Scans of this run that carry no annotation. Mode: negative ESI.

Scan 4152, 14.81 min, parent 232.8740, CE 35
m/z	norm. int.
232.874	50
170.927	9
152.917	100
96.959	34

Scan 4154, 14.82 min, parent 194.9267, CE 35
m/z	norm. int.
96.959	100

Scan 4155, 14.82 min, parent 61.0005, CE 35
m/z	norm. int.
60.992	100

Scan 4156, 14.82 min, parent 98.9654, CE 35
m/z	norm. int.
98.963	100
81.952	22

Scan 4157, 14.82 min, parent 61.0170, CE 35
m/z	norm. int.
60.992	100

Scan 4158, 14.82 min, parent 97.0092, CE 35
m/z	norm. int.
79.956	100

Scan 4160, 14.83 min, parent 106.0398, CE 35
m/z	norm. int.
106.040	100
79.029	1
65.013	16
64.018	10
59.995	1

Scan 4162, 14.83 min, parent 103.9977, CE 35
m/z	norm. int.
76.111	10
72.071	9
66.100	9
60.008	100

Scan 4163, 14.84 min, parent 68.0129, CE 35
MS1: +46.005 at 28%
m/z	norm. int.
68.013	100
66.066	1
65.997	2
65.908	1
58.571	1
50.002	41

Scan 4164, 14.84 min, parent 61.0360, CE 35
m/z	norm. int.
60.992	100

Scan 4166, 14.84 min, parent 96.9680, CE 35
m/z	norm. int.
79.956	100

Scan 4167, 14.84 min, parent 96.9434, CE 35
m/z	norm. int.
79.956	100

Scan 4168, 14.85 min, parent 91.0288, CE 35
m/z	norm. int.
91.029	100
78.089	3
75.961	3
74.990	52
64.018	3
62.982	3
59.966	6
55.008	3
50.002	22

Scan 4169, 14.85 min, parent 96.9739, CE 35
m/z	norm. int.
79.956	100

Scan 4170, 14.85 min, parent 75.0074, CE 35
m/z	norm. int.
59.966	100

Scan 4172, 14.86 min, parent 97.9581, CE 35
m/z	norm. int.
97.958	100
81.952	1
80.960	1
80.956	4

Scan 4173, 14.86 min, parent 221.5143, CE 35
m/z	norm. int.
219.828	100
198.058	37
132.868	37
123.113	38
66.047	43

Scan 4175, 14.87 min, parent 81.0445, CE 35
m/z	norm. int.
81.045	100
78.958	3
65.013	18
64.018	4

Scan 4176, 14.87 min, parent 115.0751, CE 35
m/z	norm. int.
115.075	100
73.039	15
71.049	18
71.013	11
55.051	5

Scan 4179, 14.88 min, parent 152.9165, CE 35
m/z	norm. int.
152.917	100

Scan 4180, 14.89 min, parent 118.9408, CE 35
m/z	norm. int.
118.941	100
95.951	27

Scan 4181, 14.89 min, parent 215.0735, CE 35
m/z	norm. int.
215.074	100
201.794	1
172.003	1
171.019	1
159.011	2
158.007	2
149.115	13
147.100	8
144.008	4
144.000	4
142.996	4
139.042	2
138.038	3
136.023	1
128.985	1
93.053	4
92.049	3
66.965	21
65.957	10

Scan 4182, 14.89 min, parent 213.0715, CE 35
m/z	norm. int.
157.015	13
156.011	8
149.115	57
148.112	6
147.100	33
146.096	4
142.004	20
141.001	18
137.046	8
136.043	13
134.027	3
93.053	15
92.049	13
66.965	4
65.968	9
64.969	100
63.961	46

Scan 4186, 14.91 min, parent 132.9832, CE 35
m/z	norm. int.
132.983	100
116.881	2
115.021	2
115.003	4
106.040	10
105.045	2
93.000	24
92.032	4
92.024	3
91.029	10
86.977	2
82.040	3
74.993	10
74.990	5
71.013	3
69.097	2
67.029	2
65.013	11
59.045	1

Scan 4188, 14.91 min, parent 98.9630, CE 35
m/z	norm. int.
98.963	100
81.952	23

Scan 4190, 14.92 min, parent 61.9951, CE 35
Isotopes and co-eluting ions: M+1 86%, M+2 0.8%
m/z	norm. int.
61.995	25
61.987	100

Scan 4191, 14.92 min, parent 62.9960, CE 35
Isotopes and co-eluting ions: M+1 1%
m/z	norm. int.
62.996	100

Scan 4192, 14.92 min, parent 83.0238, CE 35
m/z	norm. int.
83.024	100
70.962	1
65.013	1
56.000	1

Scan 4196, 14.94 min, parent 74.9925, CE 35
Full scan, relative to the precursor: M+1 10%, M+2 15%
m/z	norm. int.
74.993	100
59.966	1

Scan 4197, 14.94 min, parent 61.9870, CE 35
m/z	norm. int.
61.995	24
61.987	100

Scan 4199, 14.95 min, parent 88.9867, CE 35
m/z	norm. int.
88.987	65
74.992	11
69.050	9
60.992	100
59.013	15

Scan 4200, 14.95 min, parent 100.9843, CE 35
m/z	norm. int.
74.993	94
60.992	62
58.029	100
57.033	35
56.995	96

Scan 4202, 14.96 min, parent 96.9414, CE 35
m/z	norm. int.
79.956	100

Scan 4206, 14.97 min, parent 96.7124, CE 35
m/z	norm. int.
79.956	100

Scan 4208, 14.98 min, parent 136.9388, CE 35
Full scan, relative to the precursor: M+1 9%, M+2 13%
m/z	norm. int.
136.939	100
136.862	1

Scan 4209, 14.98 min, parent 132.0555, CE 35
m/z	norm. int.
132.056	80
115.110	4
115.002	4
105.045	33
97.956	4
93.000	4
91.029	100
90.034	5
90.016	5
81.045	15
79.052	4
74.993	8
70.926	4
67.029	57
66.971	4
65.013	15
58.029	7

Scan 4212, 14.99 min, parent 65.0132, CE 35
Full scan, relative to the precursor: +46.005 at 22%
m/z	norm. int.
65.013	100
54.916	1

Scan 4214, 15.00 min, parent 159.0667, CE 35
m/z	norm. int.
159.066	41
139.004	4
136.951	17
133.051	4
132.056	29
131.035	4
119.048	8
118.941	100
118.040	11
116.025	4
115.075	10
106.040	54
97.065	4
93.053	16
92.966	5
91.029	7
90.970	7
81.976	4
80.968	3
78.918	91
76.990	7
74.993	38
70.924	4
65.013	33
61.987	6

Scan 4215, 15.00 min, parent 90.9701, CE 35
m/z	norm. int.
90.970	100
74.989	9
66.922	1
59.966	1
50.002	3

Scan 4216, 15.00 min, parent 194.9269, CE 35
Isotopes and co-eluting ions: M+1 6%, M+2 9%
m/z	norm. int.
194.930	48
136.939	48
96.959	100

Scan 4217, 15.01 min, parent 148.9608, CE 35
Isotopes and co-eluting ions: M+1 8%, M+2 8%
m/z	norm. int.
148.961	100
122.035	1
120.980	1
106.040	3
87.007	1
75.993	1
74.993	54

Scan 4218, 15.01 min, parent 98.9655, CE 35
m/z	norm. int.
98.963	100
81.952	20

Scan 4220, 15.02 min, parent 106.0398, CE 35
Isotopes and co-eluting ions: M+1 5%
m/z	norm. int.
106.040	100
79.029	1
65.013	14
64.018	11
59.995	1
53.900	1

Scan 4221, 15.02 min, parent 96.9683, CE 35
m/z	norm. int.
79.956	100

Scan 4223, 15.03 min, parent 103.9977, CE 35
m/z	norm. int.
90.865	9
79.052	8
77.930	8
61.092	8
60.008	100

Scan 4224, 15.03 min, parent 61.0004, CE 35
m/z	norm. int.
60.992	100

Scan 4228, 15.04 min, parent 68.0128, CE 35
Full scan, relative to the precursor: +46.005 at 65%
m/z	norm. int.
68.013	100
66.421	1
65.997	3
56.457	1
50.002	36

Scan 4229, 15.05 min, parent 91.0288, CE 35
m/z	norm. int.
91.029	100
85.877	4
74.990	66
64.018	6
59.042	5
50.002	17

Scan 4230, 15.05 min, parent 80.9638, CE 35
m/z	norm. int.
80.964	100
78.958	1
65.013	12
64.018	4

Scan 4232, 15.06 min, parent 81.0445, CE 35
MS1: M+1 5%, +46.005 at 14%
m/z	norm. int.
81.045	100
76.083	1
65.013	18
64.018	4

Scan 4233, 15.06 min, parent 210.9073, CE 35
m/z	norm. int.
210.908	100
170.927	3
156.012	6
152.917	28
148.112	19
146.097	11
141.001	11
138.987	2
136.939	66
136.043	8
92.049	10
64.969	28
63.961	15

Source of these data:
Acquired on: Q Exactive
Method: HILIC negative mode DDA
Time: 24 hours
Setting: Puget Sound seawater, 8 m depth, summer
Treatment: 13C7,15N-labelled homarine
Latitude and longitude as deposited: 48.15 N, 123.01 W
Dose: 90 nM
Material: marine particulate matter on filter
Project: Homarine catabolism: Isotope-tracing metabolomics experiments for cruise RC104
